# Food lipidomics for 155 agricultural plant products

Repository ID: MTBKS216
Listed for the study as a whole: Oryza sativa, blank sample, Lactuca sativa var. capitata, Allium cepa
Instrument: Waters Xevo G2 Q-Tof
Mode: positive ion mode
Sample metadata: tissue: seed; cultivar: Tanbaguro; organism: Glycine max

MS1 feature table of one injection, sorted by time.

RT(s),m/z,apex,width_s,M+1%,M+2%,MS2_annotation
316,313.2728,3.8e3,7,-,-,
318,652.5706,5.1e3,8,-,-,
319,575.5017,3.5e4,7,40,-,
319,565.5654,1.9e4,7,-,-,
319,946.7663,1.0e4,7,46,-,
319,593.5136,6.1e3,7,-,-,
321,636.5542,1.8e5,10,44,12,DG 36:3; C39H70O5 [M+NH4]+
321,641.5103,9.7e3,10,37,-,
321,657.4817,5.7e3,10,49,-,
323,654.6032,3.4e3,10,-,-,
323,619.5271,2.9e3,13,-,-,
323,828.6461,2.7e3,10,42,-,
325,676.5484,3.3e5,8,49,13,C41H74NO6+
325,1017.7588,3.9e4,8,66,23,
325,1000.7323,1.8e4,8,68,22,
325,718.5808,1.1e4,6,-,-,
325,601.5177,1.0e4,10,45,-,
325,697.4757,5.8e3,8,-,-,
325,1022.7136,4.8e3,10,-,-,
327,844.6823,1.5e4,6,-,-,
327,920.7465,2.6e3,8,50,-,
327,846.6881,2.3e3,7,-,-,
329,924.7262,2.1e4,11,58,-,
331,624.5547,4.4e3,10,-,-,
331,929.6886,2.2e3,6,64,-,
331,788.6318,3.6e3,14,53,-,
331,279.1592,2.1e3,73,-,-,
332,170.1290,2.6e3,86,-,-,
332,586.5411,2.2e3,8,30,-,
335,922.7659,4.6e3,6,54,-,
336,612.5546,3.0e4,11,42,-,DG 34:1; C37H70O5 [M+NH4]+
337,926.7409,5.6e4,18,64,-,C57H100NO8+
337,842.6609,3.1e4,10,59,16,PC 40:2; C48H92NO8P [M+H]+
337,948.7795,5.6e3,9,78,-,
337,998.7187,4.6e3,8,26,-,
337,967.7635,4.2e3,23,77,-,
339,993.7607,2.7e4,9,67,-,
339,976.7340,1.5e4,9,68,-,
342,1019.7744,1.6e5,8,67,24,
342,652.5491,1.0e5,8,47,12,
342,1002.7482,7.4e4,8,69,23,
342,800.6146,1.4e4,8,-,-,
342,840.6670,1.1e4,8,62,-,
342,1024.7297,9.2e3,8,71,-,
342,693.5745,5.4e3,11,-,-,
342,900.7250,4.6e3,15,46,-,
342,972.7706,2.5e3,6,-,-,
342,1110.6446,2.2e3,8,-,-,
342,1040.7064,2.1e3,8,68,-,
344,853.6708,3.4e3,12,-,-,
346,678.5638,1.6e5,8,49,13,C41H76NO6+
346,638.5696,7.1e4,13,49,10,DG 36:2; C39H72O5 [M+NH4]+
346,719.5903,9.0e3,9,-,-,
346,659.4998,2.6e3,13,-,-,
347,643.5256,5.0e3,6,43,-,
347,931.6969,3.7e3,8,78,-,
347,683.5201,3.7e3,6,-,-,
347,706.5958,2.4e3,6,72,67,
351,969.7668,6.3e3,15,-,-,
351,974.7981,5.7e3,13,-,-,
351,664.5841,2.7e3,10,-,-,
351,952.7369,2.4e3,10,61,-,
351,790.6389,2.4e3,8,-,-,
353,995.7752,1.3e5,10,64,22,
353,978.7484,7.4e4,10,67,20,C57H105NO9P+
353,854.6824,4.3e4,8,-,-,C53H92NO7+
353,856.6813,1.7e4,6,33,10,
353,1000.7336,7.3e3,10,64,-,
353,872.6321,3.1e3,12,-,-,
355,928.7563,1.4e5,8,67,-,C57H102NO8+
355,970.7825,5.8e3,11,-,-,
355,392.2860,2.2e3,137,-,-,
357,814.6283,4.9e3,10,-,-,
357,933.7109,3.2e3,10,-,-,
359,1021.7908,5.5e4,8,62,22,
359,1004.7640,2.4e4,8,65,26,
359,872.7147,2.1e3,8,66,28,
361,842.6830,1.0e5,8,57,-,
361,930.7686,5.7e4,15,61,-,TG 54:5;O2; C57H100O8 [M+NH4]+
361,902.7409,2.2e4,18,58,-,
361,845.6873,5.0e3,8,-,-,
361,1026.7536,4.9e3,10,-,-,
361,935.7286,4.8e3,12,65,-,
363,854.6837,7.6e4,8,59,-,C53H92NO7+
363,654.5636,2.2e4,8,-,-,
363,714.5045,4.0e3,111,-,-,
363,950.7928,3.7e3,12,-,-,
363,882.7133,3.4e3,14,48,-,
365,971.7761,4.0e4,6,64,18,
365,954.7469,3.1e4,8,56,-,
365,519.2956,7.4e3,8,-,-,
365,976.7356,3.1e3,6,-,-,
367,908.7315,4.1e4,10,74,-,
367,870.6950,1.5e4,12,52,-,
367,640.5865,6.4e3,8,-,-,
369,904.7567,5.9e4,10,65,22,
369,680.5802,4.3e4,12,48,11,
369,945.7890,2.6e3,14,63,-,
371,856.6996,2.1e5,8,61,18,*OCC1OC(OC2CCC3(C)C(=CCC4C3CCC3(C)C(C(C)CCC(CC)C(C)C)CCC43)C2)C(O)C(O)C1O with * = one 18:2 acyl chain; C53H90O7 [M+NH4]+
371,997.7913,3.8e4,8,70,22,
371,980.7626,2.4e4,8,56,21,
371,861.6550,6.5e3,12,46,15,
371,977.8224,2.7e3,14,-,-,
371,170.1292,2.2e3,54,-,-,
373,930.7723,7.0e4,10,60,-,C57H104NO8+
373,878.7420,2.1e3,12,52,-,
375,818.6833,2.8e4,8,54,15,C50H92NO7+
375,690.5038,2.4e3,53,-,-,
377,932.7861,6.4e4,10,63,22,C57H102O8 [M+NH4]+
377,830.6837,2.0e4,8,60,-,
377,1023.8060,1.8e4,10,62,15,
377,902.7408,1.1e4,8,59,-,
377,1006.7777,7.7e3,12,81,28,
377,953.7035,2.1e3,11,-,-,
379,906.7181,2.6e4,8,37,-,
379,926.7434,4.2e3,12,52,-,
379,1028.7666,3.0e3,10,-,-,
379,947.7728,2.2e3,14,-,-,
382,884.7288,2.0e4,12,61,-,
382,844.6977,8.4e3,10,58,29,
383,910.7457,1.6e5,12,64,-,C57H100NO7+
383,875.7120,7.9e3,10,66,-,
383,951.7717,7.7e3,10,80,-,
383,956.7665,2.8e3,12,56,-,
383,925.7608,2.7e3,10,-,-,
383,924.7627,2.7e3,12,-,-,
383,1026.8287,2.4e3,12,58,-,
383,939.7715,2.3e3,9,-,-,
383,974.7980,2.3e3,12,-,-,
385,832.7005,6.2e4,6,57,17,Sitoindoside I; C51H90O7 [M+NH4]+
385,915.7036,7.6e3,10,70,-,
385,837.6561,6.7e3,8,46,-,
385,880.7588,5.8e3,10,60,-,
386,931.6787,2.9e3,13,-,-,
386,872.7317,2.5e3,11,64,-,
389,906.7719,1.6e4,8,39,-,
389,999.8028,8.7e3,9,63,16,
389,882.7171,2.2e3,9,47,-,
391,858.7132,2.0e4,7,58,22,
391,982.7794,6.3e3,7,54,23,
391,570.5234,2.2e3,7,-,-,
392,682.5938,4.9e3,7,-,-,
394,928.7553,6.8e3,16,64,-,
396,949.7592,9.5e3,8,-,-,
396,904.7604,4.6e3,12,-,-,
396,936.7645,2.5e3,13,-,-,
396,1025.8207,2.2e3,7,-,-,
398,908.7331,1.5e5,8,63,-,
398,886.7476,6.4e4,12,59,-,C55H100NO7+
398,934.8035,2.0e4,8,54,26,C57H108NO8+
398,912.6514,3.4e3,14,-,-,
398,934.6864,2.6e3,10,-,-,
398,901.7455,2.4e3,17,-,-,
400,912.7632,3.1e5,14,64,-,C57H102NO7+
400,877.7269,1.8e4,10,63,13,
400,953.7878,1.4e4,16,77,-,
400,927.7798,5.0e3,14,-,-,
400,933.6950,5.0e3,19,57,-,
400,940.7895,4.0e3,16,-,-,
400,900.7608,3.1e3,15,-,-,
400,851.7127,2.8e3,10,-,-,
400,879.7538,2.4e3,13,-,-,
402,917.7199,1.3e4,12,59,-,
402,926.7776,4.1e3,16,-,-,
405,858.7157,4.6e3,10,-,-,
408,694.6326,3.1e3,6,62,-,
410,919.7341,1.7e4,12,54,-,
410,955.8035,1.7e4,13,72,-,C59H107N2O7+
410,897.7487,4.8e3,8,-,-,
412,914.7780,4.0e5,14,65,-,C57H104NO7+
412,935.7070,3.8e3,19,-,-,
412,984.8135,2.1e3,20,87,46,
414,888.7622,1.6e5,11,59,-,C55H102NO7+
414,884.7309,3.0e4,10,60,-,C55H98NO7+
414,862.7476,1.1e4,10,-,-,
414,930.7865,7.2e3,11,45,-,
414,929.7936,7.0e3,13,-,-,
414,860.7292,6.6e3,15,53,-,
414,915.6818,5.9e3,20,-,-,
414,925.7582,2.5e3,14,-,-,
414,864.7505,2.5e3,10,-,-,
416,910.7463,4.8e5,8,61,-,TG 54:7;O; C57H96O7 [M+NH4]+
416,951.7730,2.6e4,8,65,-,
416,879.7411,1.3e4,12,61,18,
416,853.7227,5.5e3,13,-,-,
416,893.7219,3.9e3,15,67,27,
418,936.8182,6.6e3,11,50,-,
418,931.6787,4.4e3,10,58,-,
419,928.7925,4.4e3,18,-,-,
422,898.7433,3.9e3,7,-,-,
423,895.7344,7.9e3,13,63,-,
423,873.7592,2.4e3,16,-,-,
426,864.7631,2.4e4,9,60,-,C53H102NO7+
426,921.7486,8.7e3,17,58,21,
426,931.8058,7.8e3,9,74,-,
426,899.7693,4.3e3,8,-,-,
426,906.7899,2.1e3,18,-,-,
428,890.7793,1.7e5,16,65,-,C55H100O7 [M+NH4]+
428,957.8191,1.1e4,14,64,-,
428,855.7419,5.3e3,10,-,-,
428,937.7298,2.9e3,19,87,-,
430,916.7952,2.4e5,14,63,-,C57H106NO7+
430,886.7486,1.8e5,9,61,-,
430,927.7816,1.1e4,11,66,-,
430,943.8108,7.5e3,8,-,-,
430,920.8084,3.2e3,10,-,-,
432,912.7645,6.1e5,10,62,-,C57H102NO7+
432,953.7899,3.0e4,8,67,-,C59H105N2O7+
432,881.7583,9.0e3,13,53,-,
432,1028.8468,2.9e3,13,77,-,
432,916.6639,2.3e3,17,-,-,
435,918.7145,7.3e3,16,63,-,
435,933.6943,5.1e3,10,65,-,
435,926.7809,3.8e3,10,-,-,
435,912.5844,3.2e3,8,-,-,
441,897.7516,3.5e3,14,75,-,
441,900.7663,3.5e3,11,81,-,
441,935.7167,3.1e3,12,71,-,
442,892.7938,7.1e4,14,62,19,C55H106NO7+
442,940.7925,1.1e4,9,51,-,
442,814.6906,4.0e3,6,63,-,
442,867.7849,3.7e3,18,30,-,
442,904.7880,3.6e3,28,-,-,
442,933.8187,2.9e3,31,73,-,
444,862.7463,1.5e4,10,60,-,
446,888.7639,2.3e5,10,64,-,C55H102NO7+
446,944.8231,2.1e4,10,69,-,
446,929.7904,1.5e4,12,79,-,C57H105N2O7+
446,893.7216,1.4e4,8,-,-,
446,866.7622,2.8e3,18,-,-,
446,903.7833,2.7e3,10,-,-,
446,909.6899,2.4e3,16,-,-,
449,918.8099,1.5e5,12,60,21,
449,959.8341,6.0e3,12,71,-,
449,971.8443,5.6e3,14,-,-,
449,924.7675,2.5e3,17,-,-,
451,914.7789,3.6e5,12,61,-,C57H104NO7+
451,955.8064,2.0e4,12,76,-,C59H107N2O7+
451,878.7213,1.0e4,10,55,-,
451,915.6274,2.5e3,12,-,-,
451,714.5038,2.1e3,73,-,-,
453,840.7050,1.5e4,7,63,-,TG 50:6; C53H90O6 [M+NH4]+
453,883.7744,5.1e3,12,45,17,
453,920.7258,4.5e3,14,-,-,
453,914.6718,4.1e3,20,-,-,
453,960.8248,2.2e3,26,-,-,
456,866.7218,3.4e4,7,66,22,C55H96NO6+
456,940.7973,4.5e3,7,-,-,
458,942.8094,3.8e4,8,58,-,
458,902.7882,4.2e3,21,-,-,
458,616.5661,2.5e3,8,-,-,
460,864.7631,1.7e4,10,60,-,
460,816.7055,9.7e3,7,54,21,
460,898.6987,5.6e3,10,-,-,
462,892.7377,3.5e6,9,62,18,TG 54:8; C57H94O6 [M+NH4]+
462,933.7650,7.8e4,9,71,26,C59H101N2O6+
462,946.8401,1.4e4,12,72,-,
462,981.6082,6.3e3,9,52,108,
462,1008.8205,6.2e3,9,-,-,
462,892.9684,4.6e3,9,-,-,
462,963.7802,3.8e3,9,-,-,
462,907.7607,3.7e3,10,-,-,
462,948.7804,3.4e3,8,-,-,
462,970.8302,2.4e3,9,-,-,
465,890.7769,8.4e4,18,60,-,C55H104NO7+
465,972.8546,2.0e4,9,67,23,
465,921.8232,1.8e4,16,-,-,
465,931.8079,7.2e3,26,61,-,
465,892.5271,4.6e3,16,-,-,
467,880.7355,9.0e4,8,65,22,C56H98NO6+
467,854.7200,2.8e4,8,56,21,
467,957.8187,9.5e3,26,65,-,
469,842.7205,1.4e5,8,61,-,
469,916.7921,1.3e5,29,62,-,C57H106NO7+
469,922.7521,4.3e3,16,-,-,
469,937.7315,2.2e3,10,-,-,
473,909.7644,1.6e4,11,57,-,
473,944.8261,1.4e4,13,70,-,
473,873.6919,7.4e3,6,-,-,
473,985.8367,2.7e3,13,50,-,
475,868.7370,5.2e5,9,58,20,TG 52:6; C55H94O6 [M+NH4]+
475,892.7945,2.0e4,13,87,-,
477,894.7537,5.9e6,11,77,26,
477,895.6348,1.2e5,11,-,-,
477,897.1064,1.2e5,6,-,-,
477,935.7787,9.8e4,15,66,22,
477,896.6268,9.2e4,6,-,-,
477,895.8926,7.3e4,6,-,-,
477,897.3477,5.5e4,6,-,-,
477,896.3626,5.1e4,10,-,-,
477,897.6046,3.5e4,8,-,-,
477,970.8411,2.0e4,9,60,-,
477,1010.8371,7.2e3,9,62,-,
477,948.8551,5.4e3,20,55,-,
479,985.6235,8.1e3,8,-,-,
479,983.6249,7.0e3,8,70,-,
479,1024.8516,4.3e3,11,-,-,
479,965.7921,3.0e3,13,-,-,
481,856.7370,7.5e4,8,62,20,TG 51:5; C54H94O6 [M+NH4]+
481,919.8143,3.5e4,11,-,-,
481,974.8695,9.0e3,8,56,-,
481,950.8141,4.1e3,10,-,-,
481,899.6897,3.2e3,19,-,-,
484,882.7514,2.6e5,9,61,20,C56H100NO6+
484,880.7165,3.9e4,9,64,-,
484,818.7216,1.8e4,9,-,-,
484,923.7805,1.4e4,9,-,-,
484,922.7697,7.3e3,15,-,-,
484,900.7160,3.6e3,13,-,-,
484,960.8364,3.2e3,13,-,-,
486,844.7365,3.8e5,9,58,20,TG 50:4; C53H94O6 [M+NH4]+
486,391.2834,4.6e3,15,-,-,
488,908.7670,1.8e4,15,61,-,
490,870.7527,3.1e6,6,59,18,TG 52:5; C55H96O6 [M+NH4]+
490,911.7798,6.0e4,9,58,21,C57H103N2O6+
490,946.8408,1.3e4,11,60,-,
490,986.8358,4.4e3,9,21,-,
490,871.5008,3.7e3,9,-,-,
490,891.6914,2.3e3,17,-,-,
492,872.6381,6.9e3,6,-,-,
492,973.8526,3.2e3,26,-,-,
494,896.7699,6.5e6,11,79,29,TG 54:6; C57H98O6 [M+NH4]+
494,898.1356,1.9e5,11,57,-,
494,899.1250,1.4e5,11,-,-,
494,897.6489,1.3e5,9,82,-,
494,898.3794,7.2e4,6,164,-,
494,899.6235,4.7e4,6,-,-,
494,897.3409,3.4e4,9,-,-,
494,900.5989,2.9e4,9,-,-,
494,901.0872,1.3e4,6,-,-,
494,895.8299,3.8e3,11,-,-,
494,896.1516,3.2e3,11,-,-,
494,599.5013,2.8e3,11,-,-,
496,937.7943,9.2e4,13,67,24,C59H105N2O6+
496,985.6365,6.1e3,13,-,-,
496,896.2737,5.8e3,11,-,-,
496,1013.8507,4.8e3,9,-,-,
496,896.2045,4.5e3,15,-,-,
496,1026.8657,4.4e3,15,60,-,
496,988.6418,3.5e3,11,-,-,
499,966.8092,4.2e3,17,76,39,
499,945.8190,2.3e3,24,-,-,
501,858.7522,8.1e4,9,65,19,TG 51:4; C54H96O6 [M+NH4]+
501,820.7363,7.6e4,9,55,-,TG 48:2; C51H94O6 [M+NH4]+
501,917.7012,2.9e3,11,-,-,
503,884.7676,2.9e5,9,60,20,
503,922.7826,8.4e4,9,65,24,C59H104NO6+
503,391.2849,4.1e3,9,-,-,
503,921.8274,4.1e3,7,-,-,
503,964.8100,2.9e3,7,-,-,
505,846.7516,4.3e5,11,59,20,TG 50:3; C53H96O6 [M+NH4]+
505,910.7827,6.2e4,6,59,21,TG 55:6; C58H100O6 [M+NH4]+
505,970.8370,5.3e3,8,-,-,
505,708.6648,2.3e3,9,-,-,
507,988.8523,5.7e3,9,-,-,
509,872.7685,5.8e6,9,74,24,
509,913.7935,9.1e4,9,64,19,
509,874.3581,4.5e4,9,-,-,
509,1003.8725,3.1e3,8,-,-,
509,575.5018,2.3e3,9,-,-,
514,898.7839,6.0e6,13,77,26,TG 54:5; C57H100O6 [M+NH4]+
514,899.6647,1.2e5,13,79,-,
514,900.3954,5.0e4,9,-,-,
514,834.7511,3.4e3,13,64,-,
516,899.1505,1.7e5,9,89,68,
516,900.8996,1.1e5,11,-,-,
516,939.8085,9.2e4,11,64,23,C59H107N2O6+
516,899.9253,7.6e4,9,-,-,
516,902.1265,6.1e4,9,-,-,
516,902.3662,3.7e4,7,-,-,
516,898.9283,3.1e4,11,-,-,
516,1014.8686,7.2e3,11,63,23,
516,903.1069,7.0e3,7,-,-,
516,989.6537,6.9e3,11,-,-,
516,898.3570,5.2e3,11,-,-,
516,881.7588,4.9e3,9,-,-,
516,899.5345,4.9e3,11,-,-,
516,904.8043,3.3e3,13,-,-,
518,987.6490,4.9e3,15,-,-,
518,899.2516,2.8e3,13,-,-,
518,1029.8885,2.8e3,13,-,-,
520,860.7669,5.2e4,11,57,-,TG 51:3; C54H98O6 [M+NH4]+
520,822.7510,2.5e4,8,-,-,
520,968.8233,3.7e3,9,-,-,
520,919.7129,2.8e3,8,-,-,
520,904.7593,2.7e3,15,-,-,
523,886.7820,3.7e5,11,60,20,TG 53:4; C56H100O6 [M+NH4]+
523,924.7980,2.6e5,8,64,24,TG 56:6; C59H102O6 [M+NH4]+
523,965.8183,7.0e3,13,-,-,
525,972.8531,4.8e3,11,74,24,
525,863.7835,3.2e3,13,40,-,
525,391.2847,2.5e3,13,-,-,
527,848.7667,3.3e6,9,58,17,TG 50:2; C53H98O6 [M+NH4]+
527,912.7974,1.0e5,9,66,22,TG 55:5; C58H102O6 [M+NH4]+
527,978.8608,2.5e3,9,-,-,
529,874.7846,5.7e6,9,69,21,
529,915.8112,9.0e4,9,60,19,
529,877.3562,1.6e4,9,-,-,
529,874.5385,1.5e4,15,-,-,
529,874.4945,1.0e4,13,-,-,
